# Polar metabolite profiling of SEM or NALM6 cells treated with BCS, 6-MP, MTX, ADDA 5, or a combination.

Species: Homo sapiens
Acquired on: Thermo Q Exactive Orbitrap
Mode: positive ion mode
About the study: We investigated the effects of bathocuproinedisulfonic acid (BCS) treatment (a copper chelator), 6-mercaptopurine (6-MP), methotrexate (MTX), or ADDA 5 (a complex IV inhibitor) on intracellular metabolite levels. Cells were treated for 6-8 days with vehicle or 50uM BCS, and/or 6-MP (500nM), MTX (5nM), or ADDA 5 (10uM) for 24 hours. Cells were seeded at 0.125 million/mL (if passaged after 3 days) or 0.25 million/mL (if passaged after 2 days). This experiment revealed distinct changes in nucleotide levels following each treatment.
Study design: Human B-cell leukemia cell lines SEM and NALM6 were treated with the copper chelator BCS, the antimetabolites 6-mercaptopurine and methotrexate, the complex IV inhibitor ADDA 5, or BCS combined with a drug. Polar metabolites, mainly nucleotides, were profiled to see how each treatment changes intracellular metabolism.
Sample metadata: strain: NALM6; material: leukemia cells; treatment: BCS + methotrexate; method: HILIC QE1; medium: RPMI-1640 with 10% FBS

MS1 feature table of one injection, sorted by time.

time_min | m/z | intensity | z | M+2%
4.80 | 242.113 | 9.5e4 | - | -
4.83 | 209.092 | 1.6e5 | - | -
4.83 | 296.097 | 1.5e5 | - | -
4.83 | 237.163 | 1.2e5 | - | -
4.85 | 267.083 | 2.7e5 | - | -
4.85 | 154.061 | 2.5e5 | - | -
4.85 | 338.157 | 1.7e5 | - | -
4.85 | 158.190 | 1.6e5 | - | -
4.85 | 304.299 | 1.5e5 | - | -
4.85 | 164.091 | 1.4e5 | - | -
4.85 | 437.079 | 1.2e5 | - | -
4.85 | 256.081 | 1.2e5 | - | -
4.85 | 282.115 | 1.2e5 | - | -
4.88 | 111.091 | 6.0e5 | - | -
4.88 | 734.569 | 4.3e5 | - | -
4.88 | 732.553 | 4.2e5 | - | -
4.88 | 227.102 | 3.9e5 | - | -
4.88 | 789.619 | 3.7e5 | - | -
4.88 | 782.568 | 2.9e5 | - | -
4.88 | 277.103 | 2.8e5 | - | -
4.88 | 283.078 | 2.4e5 | - | -
4.88 | 746.604 | 2.3e5 | - | -
4.88 | 359.126 | 1.8e5 | - | -
4.88 | 794.604 | 1.7e5 | - | -
4.88 | 317.134 | 1.5e5 | - | -
4.88 | 103.050 | 1.5e5 | - | -
4.88 | 330.336 | 1.3e5 | - | -
4.88 | 258.097 | 8.9e4 | - | -
4.91 | 322.093 | 2.3e5 | - | -
4.91 | 228.097 | 2.2e5 | - | -
4.91 | 137.045 | 2.1e5 | - | -
4.91 | 182.092 | 1.4e5 | - | -
4.91 | 203.055 | 1.4e5 | - | -
4.91 | 378.075 | 9.7e4 | - | -
4.93 | 104.053 | 6.1e5 | - | -
4.93 | 155.068 | 5.3e5 | - | -
4.93 | 251.095 | 4.3e5 | - | -
4.93 | 166.053 | 3.5e5 | - | -
4.93 | 140.034 | 3.2e5 | - | -
4.93 | 187.071 | 2.6e5 | - | -
4.93 | 89.071 | 2.1e5 | - | -
4.93 | 140.044 | 1.9e5 | - | -
4.93 | 280.100 | 1.4e5 | - | -
4.93 | 290.240 | 1.1e5 | - | -
4.93 | 147.091 | 1.1e5 | - | -
4.93 | 131.085 | 1.0e5 | - | -
4.96 | 112.050 | 6.7e5 | - | -
4.96 | 109.063 | 5.8e5 | - | -
4.96 | 111.066 | 5.0e5 | - | -
4.96 | 172.067 | 5.0e5 | - | -
4.96 | 124.123 | 4.3e5 | - | -
4.96 | 124.077 | 3.5e5 | - | -
4.96 | 124.096 | 3.3e5 | - | -
4.96 | 130.061 | 2.8e5 | - | -
4.96 | 76.039 | 2.2e5 | - | -
4.96 | 253.079 | 2.1e5 | - | -
4.96 | 126.066 | 2.0e5 | - | -
4.96 | 239.148 | 1.9e5 | - | -
4.96 | 378.169 | 1.9e5 | - | -
4.96 | 198.104 | 1.8e5 | - | -
4.96 | 172.108 | 1.5e5 | - | -
4.96 | 332.331 | 1.4e5 | - | -
4.96 | 213.098 | 1.3e5 | - | -
4.96 | 152.082 | 1.2e5 | - | -
4.96 | 521.196 | 1.2e5 | - | -
4.96 | 744.588 | 1.2e5 | - | -
4.96 | 87.055 | 1.2e5 | - | -
4.96 | 276.089 | 9.7e4 | - | -
4.99 | 140.082 | 8.2e5 | - | -
4.99 | 139.074 | 4.9e5 | - | -
4.99 | 114.066 | 4.8e5 | - | -
4.99 | 85.076 | 4.5e5 | - | -
4.99 | 101.071 | 4.4e5 | - | -
4.99 | 163.097 | 4.1e5 | - | -
4.99 | 72.068 | 3.6e5 | - | -
4.99 | 99.055 | 3.4e5 | - | -
4.99 | 112.087 | 3.2e5 | - | -
4.99 | 286.104 | 2.5e5 | - | -
4.99 | 128.118 | 2.4e5 | - | -
4.99 | 270.315 | 2.0e5 | - | -
4.99 | 153.113 | 1.5e5 | - | -
4.99 | 229.199 | 1.4e5 | - | -
4.99 | 150.102 | 1.4e5 | - | -
4.99 | 503.230 | 1.3e5 | - | -
4.99 | 139.086 | 1.3e5 | - | -
4.99 | 161.082 | 1.2e5 | - | -
4.99 | 312.126 | 1.1e5 | - | -
4.99 | 128.058 | 9.4e4 | - | -
4.99 | 313.118 | 9.2e4 | - | -
5.01 | 836.915 | 7.5e5 | 1 | 27
5.01 | 810.600 | 6.0e5 | - | -
5.01 | 158.068 | 5.0e5 | - | -
5.01 | 787.603 | 5.0e5 | - | -
5.01 | 87.092 | 4.5e5 | - | -
5.01 | 331.113 | 4.3e5 | - | -
5.01 | 366.075 | 4.1e5 | - | -
5.01 | 152.054 | 4.0e5 | - | -
5.01 | 244.190 | 3.7e5 | - | -
5.01 | 126.102 | 3.2e5 | - | -
5.01 | 768.552 | 3.1e5 | - | -
5.01 | 103.086 | 2.3e5 | - | -
5.01 | 144.081 | 1.7e5 | - | -
5.01 | 548.228 | 1.6e5 | - | -
5.01 | 142.097 | 1.6e5 | - | -
5.01 | 522.251 | 1.5e5 | - | -
5.01 | 240.068 | 1.4e5 | - | -
5.01 | 117.066 | 1.4e5 | - | -
5.01 | 215.055 | 1.4e5 | - | -
5.01 | 336.326 | 1.3e5 | - | -
5.01 | 246.097 | 1.2e5 | - | -
5.01 | 752.557 | 1.2e5 | - | -
5.01 | 145.060 | 1.1e5 | - | -
5.01 | 268.102 | 1.1e5 | - | -
5.01 | 215.130 | 1.1e5 | - | -
5.01 | 290.268 | 1.1e5 | - | -
5.01 | 159.091 | 1.0e5 | - | -
5.04 | 217.082 | 5.6e5 | - | -
5.04 | 86.060 | 5.5e5 | - | -
5.04 | 444.379 | 3.6e5 | - | -
5.04 | 175.071 | 2.5e5 | - | -
5.04 | 239.139 | 2.3e5 | - | -
5.04 | 735.571 | 2.3e5 | - | -
5.04 | 146.060 | 2.1e5 | - | -
5.04 | 428.384 | 2.1e5 | - | -
5.04 | 124.039 | 2.0e5 | - | -
5.04 | 356.167 | 1.9e5 | - | -
5.04 | 234.148 | 1.4e5 | - | -
5.04 | 227.183 | 1.2e5 | - | -
5.04 | 305.134 | 1.1e5 | - | -
5.04 | 135.055 | 1.0e5 | - | -
5.04 | 213.159 | 1.0e5 | - | -
5.04 | 218.102 | 9.9e4 | - | -
5.04 | 273.058 | 9.5e4 | - | -
5.07 | 163.071 | 1.5e5 | - | -
5.07 | 314.134 | 1.5e5 | - | -
5.07 | 164.055 | 1.1e5 | - | -
5.09 | 173.055 | 6.5e5 | - | -
5.09 | 131.081 | 2.0e5 | - | -
5.09 | 195.037 | 1.3e5 | - | -
5.09 | 188.092 | 1.0e5 | - | -
5.12 | 199.079 | 2.1e5 | - | -
5.12 | 242.082 | 1.9e5 | - | -
5.12 | 133.079 | 1.0e5 | - | -
5.12 | 236.053 | 8.8e4 | - | -
5.15 | 234.077 | 1.1e5 | - | -
5.15 | 362.108 | 7.6e4 | - | -
5.17 | 438.220 | 3.7e5 | - | -
5.17 | 327.118 | 1.2e5 | - | -
5.17 | 242.113 | 8.9e4 | - | -
5.17 | 327.081 | 7.7e4 | - | -
5.20 | 154.097 | 1.8e5 | - | -
5.20 | 502.243 | 1.6e5 | - | -
5.20 | 320.060 | 1.5e5 | - | -
5.20 | 122.060 | 1.4e5 | - | -
5.20 | 152.070 | 1.3e5 | - | -
5.20 | 354.227 | 1.2e5 | - | -
5.20 | 202.082 | 1.0e5 | - | -
5.20 | 282.132 | 9.7e4 | - | -
5.20 | 136.112 | 9.5e4 | - | -
5.20 | 393.290 | 9.4e4 | - | -
5.23 | 220.081 | 8.5e5 | 1 | -
5.23 | 440.943 | 3.7e5 | 1 | -
5.23 | 160.060 | 3.1e5 | - | -
5.23 | 386.162 | 2.6e5 | - | -
5.23 | 370.168 | 2.4e5 | - | -
5.23 | 113.023 | 2.4e5 | - | -
5.23 | 852.888 | 2.3e5 | - | -
5.23 | 216.076 | 2.2e5 | - | -
5.23 | 216.078 | 2.0e5 | - | -
5.23 | 203.139 | 1.8e5 | - | -
5.23 | 412.389 | 1.5e5 | - | -
5.23 | 150.026 | 1.4e5 | - | -
5.23 | 201.050 | 1.2e5 | - | -
5.23 | 362.119 | 1.2e5 | - | -
5.23 | 214.082 | 1.2e5 | - | -
5.23 | 304.113 | 1.0e5 | - | -
5.23 | 276.195 | 9.6e4 | - | -
5.23 | 368.425 | 8.5e4 | - | -
5.25 | 319.065 | 7.3e5 | 1 | -
5.25 | 143.081 | 5.8e5 | - | -
5.25 | 721.506 | 4.9e5 | 1 | -
5.25 | 461.358 | 3.2e5 | 1 | -
5.25 | 410.374 | 1.9e5 | - | -
5.25 | 375.103 | 1.7e5 | - | -
5.25 | 484.253 | 1.6e5 | - | -
5.25 | 336.064 | 1.4e5 | - | -
5.25 | 274.103 | 1.2e5 | - | -
5.25 | 329.134 | 1.2e5 | - | -
5.25 | 279.058 | 1.1e5 | - | -
5.25 | 107.060 | 1.0e5 | - | -
5.25 | 278.121 | 9.5e4 | - | -
5.25 | 203.055 | 9.2e4 | - | -
5.25 | 368.165 | 8.8e4 | - | -
5.25 | 313.118 | 8.8e4 | - | -
5.28 | 456.916 | 9.5e4 | - | -
5.31 | 72.044 | 2.5e5 | - | -
5.33 | 292.113 | 1.6e5 | - | -
5.33 | 439.224 | 1.4e5 | - | -
5.33 | 176.139 | 9.6e4 | - | -
5.33 | 306.118 | 8.8e4 | - | -
5.33 | 97.039 | 8.5e4 | - | -
5.33 | 309.227 | 8.4e4 | - | -
5.33 | 202.108 | 8.1e4 | - | -
5.33 | 343.147 | 7.9e4 | - | -
5.36 | 176.091 | 8.0e5 | - | -
5.36 | 225.087 | 5.2e5 | - | -
5.36 | 435.219 | 4.5e5 | 1 | -
5.36 | 119.081 | 4.0e5 | - | -
5.36 | 138.076 | 2.4e5 | - | -
5.36 | 519.260 | 2.1e5 | - | -
5.36 | 231.108 | 2.0e5 | - | -
5.36 | 205.191 | 1.7e5 | - | -
5.36 | 420.318 | 9.2e4 | - | -
5.36 | 302.243 | 8.9e4 | - | -
5.36 | 254.121 | 7.8e4 | - | -
5.39 | 124.093 | 7.1e5 | - | -
5.39 | 163.097 | 5.4e5 | - | -
5.39 | 82.052 | 4.7e5 | - | -
5.39 | 305.141 | 1.4e5 | - | -
5.39 | 275.073 | 1.3e5 | - | -
5.39 | 174.127 | 1.2e5 | - | -
5.39 | 152.016 | 1.1e5 | - | -
5.39 | 158.081 | 9.2e4 | - | -
5.39 | 332.331 | 9.0e4 | - | -
5.39 | 99.068 | 8.8e4 | - | -
5.41 | 129.102 | 1.9e5 | - | -
5.41 | 148.097 | 9.8e4 | - | -
5.44 | 189.087 | 3.9e5 | - | -
5.44 | 438.124 | 2.5e5 | - | -
5.44 | 251.185 | 1.4e5 | - | -
5.47 | 237.196 | 6.9e5 | - | -
5.47 | 72.068 | 4.5e5 | - | -
5.47 | 205.118 | 1.6e5 | - | -
5.47 | 349.124 | 9.1e4 | - | -
5.49 | 160.133 | 5.5e5 | - | -
5.49 | 410.101 | 1.4e5 | - | -
5.55 | 307.113 | 7.5e4 | - | -
5.58 | 124.080 | 7.9e5 | - | -
5.58 | 139.074 | 4.6e5 | - | -
5.58 | 82.052 | 4.5e5 | - | -
5.58 | 124.050 | 4.2e5 | - | -
5.58 | 124.125 | 3.1e5 | - | -
5.58 | 341.047 | 2.7e5 | - | -
5.58 | 359.371 | 1.0e5 | - | -
5.58 | 157.133 | 9.1e4 | - | -
5.58 | 138.091 | 8.9e4 | - | -
5.60 | 276.107 | 3.0e5 | - | -
5.60 | 134.117 | 1.4e5 | - | -
5.60 | 202.180 | 1.3e5 | - | -
5.60 | 339.129 | 1.2e5 | - | -
5.60 | 150.076 | 1.2e5 | - | -
5.60 | 238.199 | 1.1e5 | - | -
5.60 | 177.087 | 9.8e4 | - | -
5.60 | 166.086 | 9.8e4 | - | -
5.60 | 150.026 | 9.6e4 | - | -
5.60 | 160.097 | 9.4e4 | - | -
5.60 | 362.108 | 9.2e4 | - | -
5.60 | 241.027 | 9.2e4 | - | -
5.60 | 154.990 | 9.0e4 | - | -
5.60 | 246.080 | 7.9e4 | - | -
5.60 | 188.091 | 7.5e4 | - | -
5.60 | 172.133 | 7.4e4 | - | -
5.60 | 344.097 | 6.4e4 | - | -
5.60 | 311.087 | 5.8e4 | - | -
5.63 | 295.053 | 5.9e5 | 1 | -
5.63 | 174.039 | 4.1e5 | - | -
5.63 | 218.066 | 2.4e5 | - | -
5.63 | 410.073 | 2.2e5 | - | -
5.63 | 210.061 | 1.7e5 | - | -
5.63 | 246.108 | 1.6e5 | - | -
5.63 | 194.117 | 1.0e5 | - | -
5.63 | 288.090 | 9.6e4 | - | -
5.63 | 170.092 | 9.2e4 | - | -
5.63 | 297.108 | 8.3e4 | - | -
5.63 | 415.028 | 8.0e4 | - | -
5.63 | 389.118 | 7.3e4 | - | -
5.63 | 374.362 | 7.1e4 | - | -
5.63 | 301.089 | 6.9e4 | - | -
5.63 | 252.048 | 6.6e4 | - | -
5.66 | 146.044 | 3.7e5 | - | -
5.66 | 192.138 | 1.2e5 | - | -
5.66 | 185.165 | 9.4e4 | - | -
5.66 | 268.102 | 7.6e4 | - | -
5.66 | 135.055 | 7.5e4 | - | -
5.66 | 368.165 | 7.1e4 | - | -
5.66 | 399.103 | 7.0e4 | - | -
5.66 | 397.202 | 6.9e4 | - | -
5.68 | 72.081 | 8.0e5 | - | -
5.71 | 185.055 | 1.2e5 | - | -
5.71 | 123.096 | 1.1e5 | - | -
5.71 | 211.180 | 1.0e5 | - | -
5.71 | 180.050 | 8.7e4 | - | -
5.71 | 196.006 | 8.2e4 | - | -
5.74 | 300.069 | 6.9e5 | 1 | -
5.74 | 155.974 | 8.6e4 | - | -
5.74 | 194.045 | 7.7e4 | - | -
5.74 | 302.244 | 6.6e4 | - | -
5.79 | 99.074 | 3.7e5 | - | -
5.79 | 146.165 | 1.2e5 | - | -
5.79 | 116.106 | 8.4e4 | - | -
5.79 | 172.141 | 7.7e4 | - | -
5.79 | 167.045 | 7.4e4 | - | -
5.82 | 182.044 | 2.6e5 | - | -
5.82 | 199.144 | 1.0e5 | - | -
5.82 | 260.185 | 9.3e4 | - | -
5.82 | 139.988 | 7.6e4 | - | -
5.84 | 393.150 | 7.5e5 | 1 | -
5.84 | 240.109 | 6.6e5 | - | -
5.84 | 197.001 | 5.8e5 | - | -
5.84 | 242.124 | 3.8e5 | - | -
5.84 | 199.001 | 3.0e5 | - | -
5.84 | 165.051 | 2.4e5 | - | -
5.84 | 408.971 | 2.1e5 | - | -
5.84 | 336.140 | 1.9e5 | - | -
5.84 | 804.942 | 1.6e5 | - | -
5.84 | 71.068 | 1.1e5 | - | -
5.84 | 140.002 | 9.1e4 | - | -
5.84 | 183.061 | 7.2e4 | - | -
5.87 | 166.072 | 7.9e5 | - | -
5.87 | 181.028 | 4.8e5 | - | -
5.87 | 278.075 | 2.3e5 | - | -
5.87 | 364.124 | 1.8e5 | - | -
5.90 | 242.113 | 2.1e5 | - | -
5.92 | 271.092 | 8.2e5 | - | -
5.92 | 424.080 | 5.0e5 | - | -
5.92 | 298.053 | 4.6e5 | - | -
5.92 | 116.074 | 4.5e5 | - | -
5.92 | 261.144 | 4.1e5 | - | -
5.92 | 401.082 | 1.8e5 | - | -
5.92 | 172.024 | 1.7e5 | - | -
5.95 | 361.124 | 8.8e5 | - | -
5.95 | 124.081 | 7.9e5 | - | -
5.95 | 452.075 | 7.7e5 | - | -
5.95 | 347.108 | 7.2e5 | - | -
5.95 | 195.076 | 6.8e5 | - | -
5.95 | 124.063 | 6.6e5 | - | -
5.95 | 230.085 | 6.0e5 | - | -
5.95 | 199.071 | 5.7e5 | - | -
5.95 | 228.050 | 5.7e5 | - | -
5.95 | 415.097 | 5.6e5 | - | -
5.95 | 328.077 | 5.2e5 | - | -
5.95 | 476.037 | 4.4e5 | - | -
5.95 | 325.064 | 4.0e5 | - | -
5.95 | 116.065 | 4.0e5 | - | -
5.95 | 391.134 | 4.0e5 | - | -
5.95 | 116.064 | 3.7e5 | - | -
5.95 | 474.063 | 3.1e5 | - | -
5.95 | 286.103 | 2.9e5 | - | -
5.95 | 396.085 | 2.7e5 | - | -
5.95 | 313.066 | 2.7e5 | - | -
5.95 | 274.080 | 2.7e5 | - | -
5.95 | 279.058 | 2.6e5 | - | -
5.95 | 524.042 | 2.4e5 | - | -
5.95 | 605.063 | 2.4e5 | - | -
5.95 | 187.107 | 2.3e5 | - | -
5.95 | 269.113 | 1.7e5 | - | -
5.98 | 277.102 | 7.9e5 | - | -
5.98 | 211.071 | 6.8e5 | - | -
5.98 | 344.108 | 6.5e5 | - | -
5.98 | 403.080 | 5.7e5 | - | -
5.98 | 156.065 | 5.4e5 | - | -
5.98 | 343.113 | 5.1e5 | - | -
5.98 | 425.140 | 4.7e5 | - | -
5.98 | 244.081 | 4.5e5 | - | -
5.98 | 376.134 | 4.2e5 | - | -
5.98 | 385.087 | 3.7e5 | - | -
5.98 | 109.039 | 3.6e5 | - | -
5.98 | 302.098 | 3.0e5 | - | -
5.98 | 372.139 | 2.7e5 | - | -
5.98 | 120.059 | 2.7e5 | - | -
5.98 | 273.108 | 2.6e5 | - | -
5.98 | 395.129 | 2.6e5 | - | -
5.98 | 217.118 | 2.5e5 | - | -
5.98 | 365.043 | 2.3e5 | - | -
5.98 | 291.082 | 2.3e5 | - | -
5.98 | 423.049 | 2.2e5 | - | -
5.98 | 116.077 | 2.0e5 | - | -
5.98 | 557.119 | 2.0e5 | - | -
5.98 | 255.061 | 1.9e5 | - | -
5.98 | 332.097 | 1.9e5 | - | -
5.98 | 328.064 | 1.9e5 | - | -
5.98 | 311.087 | 1.8e5 | - | -
5.98 | 288.119 | 1.7e5 | - | -
5.98 | 398.119 | 1.4e5 | - | -
5.98 | 180.076 | 1.4e5 | - | -
6.00 | 359.108 | 6.7e5 | - | -
6.00 | 186.076 | 6.7e5 | - | -
6.00 | 233.065 | 6.5e5 | - | -
6.00 | 241.117 | 5.8e5 | - | -
6.00 | 319.065 | 5.4e5 | - | -
6.00 | 386.118 | 5.3e5 | - | -
6.00 | 75.075 | 5.1e5 | - | -
6.00 | 316.066 | 5.1e5 | - | -
6.00 | 228.061 | 4.8e5 | - | -
6.00 | 121.081 | 4.7e5 | - | -
6.00 | 438.124 | 4.1e5 | - | -
6.00 | 397.145 | 3.8e5 | - | -
6.00 | 333.129 | 3.7e5 | - | -
6.00 | 246.060 | 3.3e5 | - | -
6.00 | 161.092 | 3.1e5 | - | -
